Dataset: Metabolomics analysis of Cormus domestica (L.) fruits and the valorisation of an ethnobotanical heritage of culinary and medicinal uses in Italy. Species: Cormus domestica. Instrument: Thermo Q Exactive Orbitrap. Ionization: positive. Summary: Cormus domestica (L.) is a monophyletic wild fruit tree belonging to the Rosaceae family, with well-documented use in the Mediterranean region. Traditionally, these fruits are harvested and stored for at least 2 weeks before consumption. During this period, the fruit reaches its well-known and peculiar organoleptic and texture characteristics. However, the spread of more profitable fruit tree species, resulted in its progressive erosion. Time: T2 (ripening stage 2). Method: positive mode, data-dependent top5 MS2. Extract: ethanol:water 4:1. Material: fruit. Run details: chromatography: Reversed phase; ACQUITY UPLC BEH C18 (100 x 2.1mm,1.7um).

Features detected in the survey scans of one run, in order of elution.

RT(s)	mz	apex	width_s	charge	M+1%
32	155.0701	2.4e6	15	-	-
32	343.1232	2.4e6	5	-	-
32	125.0596	2.4e6	12	-	-
32	70.0367	2.2e6	12	-	-
32	123.0650	2.2e6	6	-	-
32	689.2107	2.0e6	3	-	-
32	237.0965	1.6e6	6	-	-
32	126.0547	1.6e6	8	-	-
32	160.0604	1.5e6	6	-	-
32	215.0912	1.5e6	9	-	-
32	324.1287	1.4e6	3	-	-
32	197.0805	1.3e6	7	-	-
32	233.1017	1.3e6	9	-	-
32	150.0759	1.2e6	6	-	-
32	107.0490	1.1e6	9	-	-
32	227.0909	1.1e6	9	-	-
32	246.0968	1.1e6	5	-	-
32	326.1440	1.0e6	9	-	-
32	186.1122	9.8e5	13	-	-
32	299.1336	9.3e5	4	-	-
32	388.1810	5.9e6	4	-	-
32	207.0860	5.7e6	12	-	-
32	131.0701	5.3e6	6	-	-
32	522.2024	5.2e6	3	-	-
32	127.0340	3.8e6	7	-	-
32	131.0336	3.8e6	12	-	-
32	190.1071	3.2e6	9	-	-
32	75.0439	3.2e6	9	-	-
32	143.0700	3.1e6	9	-	-
32	212.1125	2.8e6	7	-	-
32	173.0446	2.4e6	12	-	-
32	127.0431	2.2e6	6	-	-
32	181.0703	1.3e6	11	-	-
32	395.1156	1.3e6	7	-	-
32	195.1224	1.3e6	9	-	-
32	151.0964	9.5e5	11	-	-
33	137.0807	6.9e6	6	-	-
33	261.0603	5.8e6	6	-	-
33	173.0808	4.2e6	17	-	-
33	148.0424	3.0e6	11	-	-
